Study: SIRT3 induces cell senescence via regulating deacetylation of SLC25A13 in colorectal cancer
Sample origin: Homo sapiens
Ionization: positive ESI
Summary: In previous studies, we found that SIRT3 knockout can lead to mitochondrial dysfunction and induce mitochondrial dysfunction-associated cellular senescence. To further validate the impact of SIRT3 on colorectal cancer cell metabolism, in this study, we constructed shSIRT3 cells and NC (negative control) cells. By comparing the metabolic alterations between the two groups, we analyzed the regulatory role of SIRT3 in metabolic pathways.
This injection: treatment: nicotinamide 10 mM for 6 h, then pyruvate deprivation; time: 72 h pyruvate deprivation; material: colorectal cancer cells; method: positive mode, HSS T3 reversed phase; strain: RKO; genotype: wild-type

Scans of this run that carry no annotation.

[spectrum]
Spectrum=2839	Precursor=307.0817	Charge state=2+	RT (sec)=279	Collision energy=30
|m/e|I|
|:-:|:-:|
|76.0397|25|
|84.0447|95|
|130.0495|100|
|131.0446|6|
|140.0158|6|
|162.0214|7|
|177.0321|24|
|179.0477|16|
|231.0423|30|
|235.0194|15|
|243.0422|10|
|257.0757|8|
|275.5661|6|
|355.0722|25|

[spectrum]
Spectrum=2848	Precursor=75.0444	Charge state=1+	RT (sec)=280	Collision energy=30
|m/e|I|
|:-:|:-:|
|56.9654|2|
|57.0341|16|
|58.0293|3|
|58.0374|1|
|58.0657|2|
|75.0445|100|

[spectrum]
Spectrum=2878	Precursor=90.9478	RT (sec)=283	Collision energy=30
|m/e|I|
|:-:|:-:|
|56.9654|22|
|63.0332|7|
|65.0391|34|
|72.9376|100|
|73.0472|31|
|73.0846|6|
|90.9479|60|

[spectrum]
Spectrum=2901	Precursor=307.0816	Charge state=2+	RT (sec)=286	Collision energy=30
|m/e|I|
|:-:|:-:|
|76.0397|27|
|84.0447|96|
|130.0495|100|
|131.0446|7|
|162.0212|6|
|177.0321|24|
|179.0477|14|
|211.0195|6|
|231.0423|30|
|235.0195|14|
|243.0426|10|
|257.0756|10|
|275.5656|9|
|355.0723|24|

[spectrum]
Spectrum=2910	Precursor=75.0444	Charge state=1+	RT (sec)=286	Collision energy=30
|m/e|I|
|:-:|:-:|
|56.9654|2|
|57.0341|16|
|58.0293|3|
|58.0658|2|
|75.0445|100|

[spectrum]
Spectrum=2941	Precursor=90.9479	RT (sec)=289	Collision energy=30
|m/e|I|
|:-:|:-:|
|56.9654|24|
|63.0332|7|
|65.0391|30|
|72.9376|100|
|73.0472|34|
|73.0844|6|
|79.0180|5|
|90.9479|62|

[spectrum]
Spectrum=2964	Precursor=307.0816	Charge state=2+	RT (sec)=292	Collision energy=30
|m/e|I|
|:-:|:-:|
|76.0397|24|
|84.0447|94|
|130.0495|100|
|131.0446|9|
|140.0158|6|
|162.0211|7|
|177.0321|26|
|179.0477|17|
|231.0424|32|
|235.0196|16|
|243.0425|9|
|257.0758|9|
|275.5659|8|
|355.0721|25|

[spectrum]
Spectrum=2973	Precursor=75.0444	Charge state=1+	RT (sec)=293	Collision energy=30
|m/e|I|
|:-:|:-:|
|56.9655|2|
|57.0341|16|
|58.0293|4|
|58.0657|2|
|75.0445|100|

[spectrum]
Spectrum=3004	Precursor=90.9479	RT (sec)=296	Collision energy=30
|m/e|I|
|:-:|:-:|
|56.9654|21|
|63.0327|7|
|65.0391|33|
|72.9376|100|
|73.0472|30|
|73.0840|5|
|79.0177|5|
|90.9479|55|

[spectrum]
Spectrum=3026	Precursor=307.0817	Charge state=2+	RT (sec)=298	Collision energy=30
|m/e|I|
|:-:|:-:|
|76.0397|26|
|84.0447|94|
|130.0494|100|
|131.0445|7|
|177.0321|26|
|179.0477|16|
|211.0195|6|
|231.0423|29|
|235.0194|15|
|243.0420|11|
|257.0757|10|
|275.5665|8|
|298.5683|7|
|355.0720|21|

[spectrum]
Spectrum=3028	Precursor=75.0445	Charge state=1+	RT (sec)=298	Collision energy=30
|m/e|I|
|:-:|:-:|
|56.9654|1|
|57.0341|15|
|58.0294|2|
|58.0374|1|
|58.0657|2|
|75.0445|100|

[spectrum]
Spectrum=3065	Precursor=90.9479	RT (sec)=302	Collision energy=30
|m/e|I|
|:-:|:-:|
|56.9654|13|
|63.0331|4|
|65.0391|22|
|72.9376|100|
|73.0472|20|
|88.0231|4|
|90.9479|55|

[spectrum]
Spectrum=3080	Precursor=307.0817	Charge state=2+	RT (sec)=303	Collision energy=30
|m/e|I|
|:-:|:-:|
|76.0397|24|
|84.0447|93|
|130.0495|100|
|131.0446|7|
|177.0322|26|
|179.0477|17|
|211.0196|7|
|231.0425|32|
|235.0198|16|
|243.0424|11|
|257.0756|9|
|275.5659|7|
|298.5686|7|
|355.0723|25|

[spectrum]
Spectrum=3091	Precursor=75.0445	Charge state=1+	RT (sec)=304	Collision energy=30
|m/e|I|
|:-:|:-:|
|56.9654|2|
|57.0341|15|
|58.0294|2|
|58.0374|1|
|58.0658|2|
|75.0445|100|

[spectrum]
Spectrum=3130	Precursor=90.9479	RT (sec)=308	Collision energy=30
|m/e|I|
|:-:|:-:|
|56.9654|19|
|63.0331|6|
|65.0391|23|
|72.9376|100|
|73.0472|28|
|90.9479|55|

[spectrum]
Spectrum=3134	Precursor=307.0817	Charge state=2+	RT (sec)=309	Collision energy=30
|m/e|I|
|:-:|:-:|
|76.0397|23|
|84.0446|99|
|130.0494|100|
|162.0212|7|
|177.0321|26|
|179.0477|16|
|211.0198|6|
|231.0423|32|
|235.0194|16|
|243.0419|9|
|257.0758|9|
|275.5657|8|
|298.5684|6|
|355.0721|22|

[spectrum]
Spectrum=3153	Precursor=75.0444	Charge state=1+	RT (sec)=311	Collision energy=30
|m/e|I|
|:-:|:-:|
|56.9654|2|
|57.0341|17|
|58.0293|3|
|58.0374|1|
|58.0657|2|
|75.0445|100|

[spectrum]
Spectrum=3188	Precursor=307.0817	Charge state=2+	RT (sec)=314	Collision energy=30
|m/e|I|
|:-:|:-:|
|76.0397|25|
|84.0447|100|
|130.0495|95|
|131.0446|7|
|162.0211|8|
|177.0320|26|
|179.0478|15|
|231.0424|33|
|235.0195|14|
|243.0420|12|
|257.0755|10|
|275.5662|10|
|298.5692|7|
|355.0721|23|

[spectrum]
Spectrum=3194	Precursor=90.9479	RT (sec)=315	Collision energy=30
|m/e|I|
|:-:|:-:|
|56.9654|21|
|65.0391|24|
|72.9376|100|
|73.0472|31|
|73.0844|5|
|90.9479|53|

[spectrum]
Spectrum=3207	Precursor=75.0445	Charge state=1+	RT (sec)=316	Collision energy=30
|m/e|I|
|:-:|:-:|
|56.9655|2|
|57.0341|15|
|58.0294|2|
|58.0658|2|
|68.9987|1|
|75.0445|100|

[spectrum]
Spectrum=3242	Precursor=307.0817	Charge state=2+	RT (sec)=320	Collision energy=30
|m/e|I|
|:-:|:-:|
|76.0397|25|
|84.0447|100|
|130.0495|98|
|131.0447|8|
|162.0212|6|
|177.0322|27|
|179.0478|15|
|209.0040|6|
|231.0425|34|
|235.0195|16|
|243.0421|9|
|257.0755|8|
|275.5663|7|
|355.0723|22|

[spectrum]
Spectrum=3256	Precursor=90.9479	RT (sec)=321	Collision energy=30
|m/e|I|
|:-:|:-:|
|56.9654|15|
|63.0331|4|
|65.0391|23|
|72.9376|100|
|73.0473|27|
|79.0181|5|
|90.9479|56|

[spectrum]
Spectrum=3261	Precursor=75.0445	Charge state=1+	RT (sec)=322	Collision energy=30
|m/e|I|
|:-:|:-:|
|56.9655|2|
|57.0341|13|
|58.0294|3|
|58.0374|1|
|58.0657|2|
|67.5082|2|
|75.0445|100|

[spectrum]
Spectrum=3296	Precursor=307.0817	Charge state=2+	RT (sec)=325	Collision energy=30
|m/e|I|
|:-:|:-:|
|76.0397|25|
|84.0447|100|
|130.0495|98|
|131.0447|8|
|162.0212|7|
|177.0321|27|
|179.0478|14|
|209.0041|6|
|231.0425|32|
|235.0194|16|
|243.0426|10|
|257.0755|9|
|275.5658|8|
|355.0721|23|

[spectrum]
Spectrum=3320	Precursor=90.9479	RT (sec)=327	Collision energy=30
|m/e|I|
|:-:|:-:|
|56.9654|22|
|63.0332|5|
|65.0391|30|
|72.9376|100|
|73.0472|25|
|90.9479|51|

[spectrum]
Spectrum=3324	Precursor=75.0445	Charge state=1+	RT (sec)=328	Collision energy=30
|m/e|I|
|:-:|:-:|
|56.9654|2|
|57.0341|16|
|58.0294|2|
|58.0375|1|
|58.0657|2|
|67.5105|3|
|75.0445|100|

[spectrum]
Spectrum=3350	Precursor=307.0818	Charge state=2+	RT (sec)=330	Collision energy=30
|m/e|I|
|:-:|:-:|
|76.0397|28|
|84.0447|100|
|130.0495|100|
|131.0446|6|
|162.0213|7|
|177.0321|25|
|179.0477|17|
|211.0195|7|
|231.0425|34|
|235.0196|16|
|243.0417|11|
|257.0756|9|
|275.5660|8|
|355.0723|24|

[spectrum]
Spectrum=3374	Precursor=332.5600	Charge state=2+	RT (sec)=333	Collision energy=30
|m/e|I|
|:-:|:-:|
|97.0286|14|
|123.0550|100|
|124.0586|5|
|136.0613|73|
|232.0819|5|
|348.0687|8|
|428.0355|12|

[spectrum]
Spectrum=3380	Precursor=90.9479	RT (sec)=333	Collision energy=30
|m/e|I|
|:-:|:-:|
|56.9655|18|
|63.0332|6|
|65.0391|31|
|72.9376|100|
|73.0473|24|
|90.9479|51|

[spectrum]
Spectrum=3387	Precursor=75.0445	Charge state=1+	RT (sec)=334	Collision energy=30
|m/e|I|
|:-:|:-:|
|56.9654|2|
|57.0341|17|
|58.0294|4|
|58.0374|1|
|58.0658|2|
|75.0445|100|

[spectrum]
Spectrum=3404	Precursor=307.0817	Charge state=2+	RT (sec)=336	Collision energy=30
|m/e|I|
|:-:|:-:|
|76.0397|29|
|84.0447|98|
|130.0495|100|
|131.0447|7|
|177.0321|25|
|179.0476|17|
|211.0197|7|
|231.0424|33|
|235.0193|14|
|243.0422|10|
|257.0760|9|
|275.5661|10|
|307.0831|6|
|355.0726|25|

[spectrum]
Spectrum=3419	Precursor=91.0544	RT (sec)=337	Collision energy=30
|m/e|I|
|:-:|:-:|
|56.9655|7|
|63.0332|4|
|65.0392|16|
|72.9376|67|
|73.0472|16|
|91.0537|100|

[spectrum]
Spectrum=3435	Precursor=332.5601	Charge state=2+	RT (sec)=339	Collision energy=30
|m/e|I|
|:-:|:-:|
|97.0286|14|
|123.0550|100|
|124.0586|7|
|136.0613|76|
|232.0818|5|
|348.0692|7|
|428.0348|13|

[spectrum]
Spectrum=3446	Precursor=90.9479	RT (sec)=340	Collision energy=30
|m/e|I|
|:-:|:-:|
|56.9654|24|
|63.0333|6|
|65.0392|34|
|72.9376|100|
|73.0473|28|
|90.9479|56|

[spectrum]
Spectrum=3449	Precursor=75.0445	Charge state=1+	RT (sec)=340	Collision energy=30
|m/e|I|
|:-:|:-:|
|56.9653|1|
|57.0341|12|
|58.0294|2|
|58.0657|1|
|75.0445|100|

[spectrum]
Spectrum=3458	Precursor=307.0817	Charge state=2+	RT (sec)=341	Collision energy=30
|m/e|I|
|:-:|:-:|
|76.0397|24|
|84.0447|89|
|130.0495|100|
|131.0446|7|
|162.0212|6|
|177.0322|26|
|179.0479|14|
|231.0424|31|
|235.0195|15|
|243.0422|11|
|257.0758|7|
|275.5661|8|
|298.5692|7|
|355.0723|24|

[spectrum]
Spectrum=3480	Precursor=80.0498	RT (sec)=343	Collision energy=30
|m/e|I|
|:-:|:-:|
|51.0236|5|
|53.0028|24|
|53.0392|88|
|53.9981|5|
|55.0548|9|
|62.9905|6|
|65.0391|18|
|66.0469|13|
|80.0498|100|

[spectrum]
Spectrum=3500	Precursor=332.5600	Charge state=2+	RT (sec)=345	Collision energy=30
|m/e|I|
|:-:|:-:|
|97.0285|15|
|123.0550|100|
|124.0588|6|
|136.0612|78|
|232.0818|5|
|348.0688|7|
|428.0345|14|

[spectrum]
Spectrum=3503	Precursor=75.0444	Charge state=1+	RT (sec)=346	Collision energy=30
|m/e|I|
|:-:|:-:|
|56.9654|2|
|57.0341|13|
|58.0294|2|
|58.0657|2|
|75.0445|100|

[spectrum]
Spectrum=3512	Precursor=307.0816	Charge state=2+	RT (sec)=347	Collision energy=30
|m/e|I|
|:-:|:-:|
|76.0397|26|
|84.0447|100|
|130.0495|98|
|131.0447|7|
|177.0320|25|
|179.0477|17|
|211.0196|6|
|231.0424|31|
|235.0194|16|
|243.0421|9|
|257.0755|9|
|275.5661|9|
|298.5687|6|
|355.0721|24|

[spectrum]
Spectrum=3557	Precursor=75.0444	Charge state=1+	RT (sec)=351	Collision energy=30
|m/e|I|
|:-:|:-:|
|56.9654|1|
|57.0341|13|
|58.0294|2|
|58.0658|2|
|75.0445|100|

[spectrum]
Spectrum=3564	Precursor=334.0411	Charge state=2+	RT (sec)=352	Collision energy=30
|m/e|I|
|:-:|:-:|
|76.0397|37|
|84.0447|100|
|130.0495|96|
|142.0316|27|
|145.0605|14|
|170.0265|18|
|231.0426|41|
|258.9825|21|
|288.0636|21|
|302.5251|19|
|334.0407|15|
|359.9937|23|
|362.0074|12|
|378.0039|16|

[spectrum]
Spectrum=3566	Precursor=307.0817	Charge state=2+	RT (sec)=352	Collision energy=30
|m/e|I|
|:-:|:-:|
|76.0397|26|
|84.0447|100|
|130.0495|99|
|131.0447|8|
|177.0321|27|
|179.0478|15|
|209.0038|7|
|211.0194|7|
|231.0425|33|
|235.0195|17|
|243.0422|12|
|257.0753|9|
|275.5663|8|
|355.0725|24|

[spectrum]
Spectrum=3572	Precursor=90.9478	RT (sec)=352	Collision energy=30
|m/e|I|
|:-:|:-:|
|56.9654|22|
|63.0333|7|
|65.0391|36|
|72.9376|100|
|73.0472|32|
|73.0845|4|
|90.9479|61|

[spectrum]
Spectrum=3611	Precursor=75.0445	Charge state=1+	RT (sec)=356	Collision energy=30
|m/e|I|
|:-:|:-:|
|56.9654|1|
|57.0341|13|
|58.0294|2|
|58.0373|1|
|58.0656|1|
|68.9386|1|
|75.0445|100|

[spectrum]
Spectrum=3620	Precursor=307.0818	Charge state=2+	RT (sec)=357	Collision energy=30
|m/e|I|
|:-:|:-:|
|76.0397|25|
|84.0447|100|
|130.0495|99|
|131.0447|8|
|162.0212|7|
|177.0321|26|
|179.0477|16|
|211.0203|6|
|231.0424|34|
|235.0196|16|
|243.0422|10|
|257.0756|9|
|275.5656|6|
|355.0722|21|

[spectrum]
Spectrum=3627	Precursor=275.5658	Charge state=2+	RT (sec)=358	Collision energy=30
|m/e|I|
|:-:|:-:|
|76.0219|32|
|76.0397|31|
|84.0447|100|
|96.0445|32|
|109.0522|27|
|130.0495|56|
|140.0160|73|
|142.0320|24|
|142.0493|47|
|162.0213|39|
|177.0322|39|
|179.0478|70|
|243.0424|93|
|308.0898|60|

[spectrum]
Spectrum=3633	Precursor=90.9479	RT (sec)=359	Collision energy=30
|m/e|I|
|:-:|:-:|
|56.9654|12|
|63.0331|6|
|65.0391|26|
|72.9376|100|
|73.0473|25|
|90.9479|52|

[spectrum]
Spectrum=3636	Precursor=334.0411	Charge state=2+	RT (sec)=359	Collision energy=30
|m/e|I|
|:-:|:-:|
|76.0397|42|
|84.0447|100|
|130.0495|97|
|142.0315|29|
|145.0605|12|
|170.0263|16|
|231.0425|47|
|245.0580|13|
|258.9820|21|
|288.0632|23|
|302.5256|21|
|334.0406|16|
|359.9933|22|
|378.0046|17|

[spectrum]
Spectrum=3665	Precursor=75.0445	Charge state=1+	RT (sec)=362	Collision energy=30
|m/e|I|
|:-:|:-:|
|56.9655|1|
|57.0341|13|
|58.0294|2|
|58.0374|1|
|58.0658|2|
|68.9395|1|
|75.0445|100|

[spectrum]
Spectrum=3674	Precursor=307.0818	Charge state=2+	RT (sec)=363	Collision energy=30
|m/e|I|
|:-:|:-:|
|76.0397|26|
|84.0447|99|
|130.0495|100|
|131.0441|6|
|140.0156|6|
|177.0322|25|
|179.0478|17|
|231.0423|31|
|235.0193|15|
|243.0423|11|
|257.0752|9|
|275.5658|7|
|298.5691|7|
|355.0724|25|

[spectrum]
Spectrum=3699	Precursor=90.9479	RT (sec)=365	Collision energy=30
|m/e|I|
|:-:|:-:|
|56.9654|19|
|63.0332|6|
|65.0391|33|
|72.9376|100|
|73.0473|25|
|73.0845|4|
|90.9479|62|

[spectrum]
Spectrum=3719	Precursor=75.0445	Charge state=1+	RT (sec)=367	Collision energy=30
|m/e|I|
|:-:|:-:|
|56.9653|1|
|57.0341|12|
|58.0293|3|
|58.0374|1|
|58.0657|1|
|75.0445|100|

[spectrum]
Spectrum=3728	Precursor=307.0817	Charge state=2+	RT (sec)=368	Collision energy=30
|m/e|I|
|:-:|:-:|
|76.0397|24|
|84.0447|100|
|130.0494|96|
|131.0445|7|
|162.0214|6|
|177.0320|27|
|179.0476|17|
|211.0198|6|
|231.0424|33|
|235.0195|17|
|243.0421|11|
|257.0754|8|
|275.5661|9|
|355.0721|23|

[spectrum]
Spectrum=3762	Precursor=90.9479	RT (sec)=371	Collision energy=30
|m/e|I|
|:-:|:-:|
|56.9654|17|
|63.0331|5|
|65.0391|22|
|72.9376|100|
|73.0472|22|
|90.9479|57|

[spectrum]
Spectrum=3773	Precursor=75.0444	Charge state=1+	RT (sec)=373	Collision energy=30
|m/e|I|
|:-:|:-:|
|56.9654|2|
|57.0341|13|
|58.0294|2|
|58.0375|1|
|58.0657|2|
|75.0445|100|

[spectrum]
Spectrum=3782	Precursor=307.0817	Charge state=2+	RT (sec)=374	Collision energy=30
|m/e|I|
|:-:|:-:|
|76.0397|25|
|84.0447|100|
|130.0495|100|
|131.0447|8|
|162.0213|7|
|177.0320|26|
|179.0477|17|
|231.0425|33|
|235.0194|16|
|243.0426|10|
|257.0753|10|
|275.5655|9|
|298.5685|6|
|355.0724|23|

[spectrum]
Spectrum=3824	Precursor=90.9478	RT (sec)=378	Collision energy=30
|m/e|I|
|:-:|:-:|
|56.9654|17|
|63.0331|5|
|65.0391|26|
|72.9376|100|
|73.0472|24|
|90.9479|52|

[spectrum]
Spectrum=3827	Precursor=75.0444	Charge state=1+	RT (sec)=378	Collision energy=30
|m/e|I|
|:-:|:-:|
|56.9655|1|
|57.0341|12|
|58.0294|2|
|58.0372|1|
|58.0656|2|
|75.0445|100|

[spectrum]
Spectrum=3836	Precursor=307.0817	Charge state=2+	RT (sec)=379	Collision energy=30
|m/e|I|
|:-:|:-:|
|76.0397|26|
|84.0447|98|
|130.0495|100|
|131.0446|8|
|177.0320|25|
|179.0477|18|
|211.0195|8|
|231.0424|32|
|235.0196|16|
|243.0423|12|
|257.0754|9|
|275.5655|9|
|298.5684|9|
|355.0721|23|

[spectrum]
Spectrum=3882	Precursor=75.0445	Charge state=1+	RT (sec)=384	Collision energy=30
|m/e|I|
|:-:|:-:|
|56.9653|1|
|57.0342|9|
|57.0534|1|
|58.0293|1|
|58.0656|1|
|75.0445|100|

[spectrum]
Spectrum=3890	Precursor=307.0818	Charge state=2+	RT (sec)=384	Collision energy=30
|m/e|I|
|:-:|:-:|
|76.0397|25|
|84.0447|92|
|130.0495|100|
|131.0448|8|
|140.0159|6|
|162.0211|7|
|177.0322|26|
|179.0478|18|
|231.0425|34|
|235.0197|16|
|243.0424|10|
|257.0757|9|
|275.5658|7|
|355.0723|20|

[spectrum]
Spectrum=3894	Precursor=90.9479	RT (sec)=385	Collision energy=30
|m/e|I|
|:-:|:-:|
|56.9654|20|
|63.0331|8|
|65.0391|30|
|72.9376|100|
|73.0472|28|
|73.0841|5|
|79.0176|4|
|90.9479|53|

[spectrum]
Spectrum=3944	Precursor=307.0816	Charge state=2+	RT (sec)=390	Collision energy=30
|m/e|I|
|:-:|:-:|
|76.0397|22|
|84.0446|94|
|130.0494|100|
|131.0446|8|
|162.0213|7|
|177.0320|26|
|179.0477|16|
|231.0423|31|
|235.0193|17|
|243.0420|9|
|257.0760|8|
|275.5658|7|
|298.5680|6|
|355.0719|21|

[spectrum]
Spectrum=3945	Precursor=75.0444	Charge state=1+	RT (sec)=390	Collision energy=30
|m/e|I|
|:-:|:-:|
|56.9653|1|
|57.0341|10|
|58.0294|2|
|58.0658|1|
|75.0444|100|

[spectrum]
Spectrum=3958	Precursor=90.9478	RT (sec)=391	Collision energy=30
|m/e|I|
|:-:|:-:|
|56.9654|20|
|63.0331|7|
|65.0391|38|
|72.9375|100|
|73.0472|28|
|73.0843|6|
|90.9479|59|

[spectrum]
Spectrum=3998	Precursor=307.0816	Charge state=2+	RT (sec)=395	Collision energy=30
|m/e|I|
|:-:|:-:|
|76.0397|25|
|84.0447|90|
|130.0495|100|
|131.0448|7|
|177.0320|25|
|179.0477|15|
|209.0043|6|
|211.0193|6|
|231.0424|33|
|235.0193|16|
|243.0424|10|
|257.0760|9|
|275.5656|7|
|355.0723|23|

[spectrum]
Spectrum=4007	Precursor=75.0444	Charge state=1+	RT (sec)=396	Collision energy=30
|m/e|I|
|:-:|:-:|
|56.9653|1|
|57.0341|9|
|58.0292|1|
|58.0656|1|
|75.0445|100|

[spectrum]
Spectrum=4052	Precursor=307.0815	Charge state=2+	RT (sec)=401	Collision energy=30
|m/e|I|
|:-:|:-:|
|76.0397|27|
|84.0447|98|
|130.0494|100|
|131.0446|6|
|162.0209|8|
|177.0319|27|
|179.0476|17|
|231.0422|33|
|235.0195|16|
|243.0422|12|
|257.0757|10|
|275.5662|8|
|298.5679|7|
|355.0723|25|

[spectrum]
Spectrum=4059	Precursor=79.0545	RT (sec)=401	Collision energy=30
|m/e|I|
|:-:|:-:|
|51.0235|3|
|53.0029|17|
|53.0392|20|
|53.9980|2|
|56.9654|35|
|61.0112|16|
|62.0189|3|
|63.9982|48|
|67.5103|10|
|76.5156|7|
|77.0389|8|
|79.0546|100|

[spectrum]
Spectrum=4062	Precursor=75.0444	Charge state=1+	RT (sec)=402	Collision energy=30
|m/e|I|
|:-:|:-:|
|56.9653|1|
|57.0341|12|
|58.0294|3|
|58.0372|1|
|58.0657|1|
|75.0444|100|

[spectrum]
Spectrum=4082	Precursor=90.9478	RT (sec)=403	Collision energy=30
|m/e|I|
|:-:|:-:|
|56.9654|18|
|63.0332|7|
|65.0391|32|
|72.9376|100|
|73.0472|28|
|73.0845|4|
|90.9479|56|

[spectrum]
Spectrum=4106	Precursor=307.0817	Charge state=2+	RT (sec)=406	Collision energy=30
|m/e|I|
|:-:|:-:|
|76.0397|24|
|84.0447|97|
|130.0495|100|
|131.0448|8|
|162.0214|6|
|177.0321|27|
|179.0478|15|
|211.0193|6|
|231.0425|33|
|235.0197|17|
|243.0423|11|
|257.0756|10|
|275.5661|8|
|355.0723|22|

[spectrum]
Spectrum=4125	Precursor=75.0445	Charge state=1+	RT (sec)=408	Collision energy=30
|m/e|I|
|:-:|:-:|
|56.9654|1|
|57.0341|10|
|58.0294|2|
|58.0374|1|
|58.0657|1|
|75.0445|100|

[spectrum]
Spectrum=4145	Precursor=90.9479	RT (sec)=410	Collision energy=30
|m/e|I|
|:-:|:-:|
|56.9654|17|
|63.0327|6|
|65.0391|26|
|72.9376|100|
|73.0473|22|
|73.0841|4|
|90.9479|54|

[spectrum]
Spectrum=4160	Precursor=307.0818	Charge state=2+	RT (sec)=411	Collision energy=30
|m/e|I|
|:-:|:-:|
|76.0397|25|
|84.0447|100|
|130.0495|100|
|131.0446|6|
|162.0213|7|
|177.0321|27|
|179.0477|17|
|231.0423|33|
|235.0195|15|
|243.0423|10|
|257.0753|9|
|275.5662|9|
|298.5694|7|
|355.0722|22|

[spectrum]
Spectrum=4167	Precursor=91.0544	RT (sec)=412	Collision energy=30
|m/e|I|
|:-:|:-:|
|56.9654|7|
|63.0331|3|
|65.0391|17|
|72.9376|63|
|73.0473|15|
|91.0537|100|

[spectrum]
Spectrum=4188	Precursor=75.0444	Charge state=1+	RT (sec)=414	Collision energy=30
|m/e|I|
|:-:|:-:|
|56.9654|1|
|57.0341|10|
|58.0294|2|
|58.0657|1|
|75.0445|100|

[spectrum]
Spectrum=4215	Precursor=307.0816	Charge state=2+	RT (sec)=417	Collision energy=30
|m/e|I|
|:-:|:-:|
|76.0397|26|
|84.0447|100|
|130.0495|100|
|131.0442|7|
|162.0212|7|
|177.0320|26|
|179.0478|20|
|211.0194|7|
|231.0424|31|
|235.0195|16|
|243.0422|11|
|257.0757|9|
|275.5658|6|
|355.0724|22|

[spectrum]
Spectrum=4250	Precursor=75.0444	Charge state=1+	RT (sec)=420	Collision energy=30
|m/e|I|
|:-:|:-:|
|56.9653|1|
|57.0341|9|
|58.0293|2|
|58.0658|1|
|75.0445|100|

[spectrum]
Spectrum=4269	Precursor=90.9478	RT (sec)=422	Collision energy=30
|m/e|I|
|:-:|:-:|
|56.9654|12|
|63.0332|5|
|65.0391|20|
|72.9376|100|
|73.0473|22|
|90.9479|54|

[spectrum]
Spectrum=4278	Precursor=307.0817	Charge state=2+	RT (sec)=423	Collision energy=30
|m/e|I|
|:-:|:-:|
|76.0219|6|
|76.0397|25|
|84.0447|99|
|130.0495|100|
|131.0446|8|
|162.0213|7|
|177.0320|26|
|179.0477|16|
|231.0424|31|
|235.0196|17|
|243.0421|11|
|257.0760|10|
|275.5656|7|
|355.0723|20|

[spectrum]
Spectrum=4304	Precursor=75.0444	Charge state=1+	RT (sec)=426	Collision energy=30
|m/e|I|
|:-:|:-:|
|56.9653|1|
|57.0341|10|
|58.0293|2|
|58.0658|1|
|75.0445|100|

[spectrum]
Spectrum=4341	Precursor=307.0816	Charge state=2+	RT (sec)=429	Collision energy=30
|m/e|I|
|:-:|:-:|
|76.0397|27|
|84.0447|100|
|130.0494|99|
|131.0447|8|
|162.0213|9|
|177.0320|25|
|179.0476|18|
|211.0195|6|
|231.0423|33|
|235.0190|14|
|243.0426|10|
|257.0751|9|
|275.5658|8|
|355.0721|24|

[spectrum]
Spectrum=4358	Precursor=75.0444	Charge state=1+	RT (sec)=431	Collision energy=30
|m/e|I|
|:-:|:-:|
|56.9654|1|
|57.0341|13|
|58.0293|3|
|58.0656|1|
|68.9363|1|
|75.0445|100|

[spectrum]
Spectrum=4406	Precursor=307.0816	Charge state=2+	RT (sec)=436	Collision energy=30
|m/e|I|
|:-:|:-:|
|76.0397|25|
|84.0447|95|
|130.0495|100|
|162.0212|7|
|177.0321|27|
|179.0478|18|
|211.0202|6|
|231.0424|34|
|235.0194|17|
|243.0425|12|
|257.0758|9|
|275.5661|7|
|298.5685|6|
|355.0722|21|

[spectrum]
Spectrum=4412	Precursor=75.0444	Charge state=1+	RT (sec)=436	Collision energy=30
|m/e|I|
|:-:|:-:|
|57.0341|9|
|58.0293|1|
|58.0374|1|
|58.0657|1|
|75.0445|100|

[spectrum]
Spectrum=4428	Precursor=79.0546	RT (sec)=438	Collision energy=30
|m/e|I|
|:-:|:-:|
|51.0236|4|
|53.0029|13|
|53.0392|19|
|53.9980|3|
|56.9654|23|
|61.0112|13|
|62.0191|4|
|63.9983|38|
|67.5104|7|
|76.5156|7|
|77.0389|7|
|79.0546|100|

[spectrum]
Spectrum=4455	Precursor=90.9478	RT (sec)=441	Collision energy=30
|m/e|I|
|:-:|:-:|
|56.9654|11|
|63.0332|6|
|65.0391|24|
|72.9375|100|
|73.0472|22|
|90.9479|56|

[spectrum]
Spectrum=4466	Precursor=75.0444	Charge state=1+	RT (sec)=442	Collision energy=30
|m/e|I|
|:-:|:-:|
|57.0341|10|
|58.0293|2|
|58.0657|1|
|75.0445|100|

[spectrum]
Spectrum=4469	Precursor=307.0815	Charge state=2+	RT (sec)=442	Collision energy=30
|m/e|I|
|:-:|:-:|
|76.0220|7|
|76.0397|22|
|84.0447|100|
|130.0495|98|
|131.0446|8|
|162.0215|7|
|177.0320|24|
|179.0478|19|
|231.0423|32|
|235.0194|16|
|243.0421|11|
|257.0758|10|
|275.5656|7|
|355.0721|21|
